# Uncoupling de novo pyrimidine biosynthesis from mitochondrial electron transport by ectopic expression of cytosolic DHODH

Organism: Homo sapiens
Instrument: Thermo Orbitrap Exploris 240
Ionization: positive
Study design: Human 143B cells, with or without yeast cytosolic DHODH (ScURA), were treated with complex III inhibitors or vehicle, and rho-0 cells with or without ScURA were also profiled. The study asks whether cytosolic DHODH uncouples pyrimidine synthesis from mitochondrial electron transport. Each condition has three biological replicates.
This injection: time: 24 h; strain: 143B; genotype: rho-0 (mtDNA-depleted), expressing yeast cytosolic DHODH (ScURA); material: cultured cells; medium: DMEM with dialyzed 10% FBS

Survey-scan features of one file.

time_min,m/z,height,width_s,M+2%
6.29,183.101,6.9e4,44,-
6.29,124.047,6.7e4,17,-
6.29,165.059,6.6e4,12,-
6.29,128.107,6.1e4,21,-
6.31,123.078,4.2e5,11,-
6.31,230.113,1.5e5,9,-
6.31,306.264,8.0e4,86,-
6.31,343.234,7.3e4,14,-
6.31,282.155,7.1e4,52,-
6.32,195.123,6.5e5,9,-
6.32,132.066,5.1e5,8,-
6.32,429.101,2.3e5,14,-
6.32,335.165,1.6e5,10,-
6.32,87.044,1.4e5,17,-
6.32,175.096,1.3e5,72,-
6.32,206.081,1.3e5,10,-
6.32,222.097,8.1e4,7,-
6.32,185.128,7.7e4,26,-
6.32,274.092,7.3e4,7,-
6.32,228.123,6.4e4,11,-
6.32,211.133,6.2e4,7,-
6.34,122.085,5.7e5,7,-
6.34,122.086,2.8e5,7,-
6.34,114.055,1.6e5,7,-
6.34,90.055,1.4e5,14,-
6.34,172.152,9.2e4,44,-
6.34,487.060,7.9e4,16,-
6.35,147.044,9.5e5,15,-
6.35,122.084,6.9e5,8,-
6.35,271.129,6.5e5,9,-
6.35,183.078,2.4e5,16,-
6.35,198.953,1.7e5,37,-
6.35,226.926,1.2e5,20,-
6.35,223.108,1.0e5,20,-
6.35,91.054,9.3e4,20,-
6.35,107.049,8.8e4,20,-
6.35,180.087,6.9e4,9,-
6.37,166.053,8.4e5,4,-
6.37,123.044,8.2e5,20,-
6.37,146.117,4.2e5,11,-
6.37,79.230,2.9e5,10,-
6.37,213.095,2.8e5,31,-
6.38,195.123,6.0e5,5,-
6.38,100.112,1.6e5,41,-
6.38,220.118,1.4e5,12,-
6.40,79.008,2.6e5,12,-
6.40,249.108,1.9e5,8,-
6.40,178.041,6.8e4,19,-
6.40,188.035,6.5e4,14,-
6.42,79.452,2.8e5,10,-
6.42,366.133,1.0e5,13,-
6.42,95.049,7.0e4,21,-
6.43,247.129,4.2e5,10,-
6.43,214.099,3.1e5,31,-
6.43,604.065,1.6e5,15,-
6.43,723.052,1.3e5,19,-
6.43,230.047,1.3e5,18,-
6.43,158.081,7.5e4,34,-
6.43,204.098,7.1e4,10,-
6.43,163.071,6.8e4,7,-
6.43,186.076,6.8e4,33,-
6.43,452.045,6.4e4,12,-
6.43,130.050,6.3e4,21,-
6.45,606.062,2.0e5,11,-
6.45,341.045,1.4e5,12,-
6.45,656.070,1.2e5,19,-
6.45,201.087,1.2e5,7,-
6.45,365.550,1.1e5,10,-
6.45,716.026,8.2e4,26,-
6.45,149.027,6.2e4,8,-
6.46,710.070,2.6e5,16,-
6.46,605.063,2.3e5,18,-
6.46,339.048,2.2e5,19,-
6.46,183.035,1.2e5,11,-
6.46,291.038,7.1e4,15,-
6.48,204.087,2.6e5,17,-
6.48,662.061,1.8e5,13,-
6.48,232.044,1.6e5,15,-
6.48,715.049,1.6e5,10,-
6.48,711.054,1.5e5,10,-
6.48,603.066,1.2e5,13,-
6.48,213.016,8.7e4,6,-
6.48,366.549,7.9e4,20,-
6.48,392.052,7.5e4,12,-
6.48,473.554,6.1e4,12,-
6.49,550.063,2.1e5,12,-
6.49,658.067,1.9e5,18,-
6.49,420.551,1.6e5,14,-
6.49,78.786,1.6e5,13,-
6.49,873.075,1.4e5,8,-
6.49,299.258,9.8e4,58,-
6.49,363.553,8.0e4,6,-
6.49,367.547,6.1e4,12,-
6.51,707.076,8.5e5,19,-
6.51,721.055,6.0e5,18,-
6.51,552.060,5.5e5,17,-
6.51,554.057,4.5e5,15,39
6.51,551.062,3.5e5,14,-
6.51,79.008,3.5e5,9,-
6.51,607.060,2.8e5,16,41
6.51,501.054,2.6e5,15,-
6.51,418.554,2.6e5,10,-
6.51,442.060,2.4e5,16,-
6.51,417.555,2.0e5,11,-
6.51,312.547,1.3e5,12,-
6.51,421.549,1.0e5,16,-
6.51,416.556,9.8e4,12,-
6.51,88.064,6.8e4,16,-
6.52,446.054,9.3e5,17,63
6.52,181.038,9.0e5,18,-
6.52,444.057,7.7e5,16,-
6.52,553.059,5.5e5,14,-
6.52,289.041,4.3e5,17,-
6.52,79.230,4.1e5,11,-
6.52,391.053,3.8e5,15,-
6.52,79.452,3.3e5,8,-
6.52,499.057,3.1e5,15,-
6.52,344.041,3.0e5,19,-
6.52,497.060,2.7e5,16,-
6.52,419.552,2.5e5,13,-
6.52,660.064,2.2e5,18,-
6.52,395.048,2.1e5,12,-
6.52,450.048,1.9e5,17,-
6.52,79.674,1.7e5,16,-
6.52,337.051,1.6e5,14,-
6.52,389.056,1.5e5,16,-
6.52,311.549,1.3e5,15,-
6.52,664.058,9.9e4,7,-
6.52,872.076,9.6e4,15,-
6.52,495.063,9.1e4,21,-
6.52,313.546,9.1e4,10,-
6.52,234.041,8.0e4,25,-
6.52,364.552,8.0e4,20,-
6.52,310.550,7.6e4,20,-
6.52,79.895,6.8e4,16,-
6.52,397.045,6.4e4,9,-
6.54,195.123,6.6e5,30,-
6.54,393.051,3.8e5,16,-
6.54,503.051,1.3e5,16,-
6.54,875.072,1.1e5,19,-
6.54,874.074,1.1e5,18,-
6.54,549.064,7.2e4,13,-
6.54,871.078,6.3e4,11,-
6.55,176.971,2.8e5,10,-
6.57,173.021,2.0e5,6,-
6.57,371.113,1.1e5,12,-
6.59,220.118,3.4e5,4,-
6.59,308.091,2.5e5,37,-
6.59,212.102,2.2e5,9,-
6.59,254.069,1.8e5,6,-
6.59,287.160,9.3e4,12,-
6.59,428.132,7.4e4,4,-
6.60,269.040,7.9e5,5,-
6.60,275.135,6.7e5,12,-
6.60,118.086,4.3e5,32,-
6.60,235.092,3.7e5,6,-
6.60,291.022,2.9e5,5,-
6.60,380.112,2.1e5,6,-
6.60,240.143,2.0e5,31,-
6.60,232.118,1.5e5,15,-
6.60,289.049,1.4e5,5,-
6.60,76.039,1.4e5,9,-
6.60,193.082,1.2e5,7,-
6.60,272.134,1.1e5,13,-
6.60,246.170,1.1e5,10,-
6.60,720.020,9.9e4,7,-
6.60,234.108,8.6e4,11,-
6.60,142.948,7.3e4,27,-
6.60,210.097,7.2e4,17,-
6.60,225.123,6.9e4,16,-
6.60,181.999,6.6e4,6,-
6.60,226.107,6.2e4,30,-
6.60,257.124,6.2e4,17,-
6.62,344.091,4.9e5,7,-
6.62,279.119,3.6e5,9,-
6.62,254.123,1.1e5,21,-
6.62,273.108,7.8e4,8,-
6.62,235.129,7.5e4,10,-
6.62,175.108,7.0e4,9,-
6.62,82.945,6.9e4,20,-
6.62,239.201,6.4e4,62,-
6.62,370.197,6.2e4,8,-
6.63,333.169,1.0e6,25,4
6.63,294.033,7.3e4,19,-
6.63,297.117,6.1e4,4,-
6.65,185.056,1.1e6,8,-
6.65,217.118,1.0e6,8,-
6.65,212.099,2.9e5,4,-
6.65,298.097,1.9e5,35,-
6.65,275.160,1.3e5,9,-
6.65,255.155,6.4e4,8,-
6.65,388.113,6.3e4,8,-
6.65,216.084,6.1e4,23,-
6.66,86.060,3.4e5,39,-
6.66,177.025,1.5e5,11,-
6.66,293.063,1.4e5,9,-
6.66,227.103,8.5e4,35,-
6.66,174.112,8.2e4,27,-
6.66,234.134,7.6e4,26,-
6.68,133.061,3.9e5,13,-
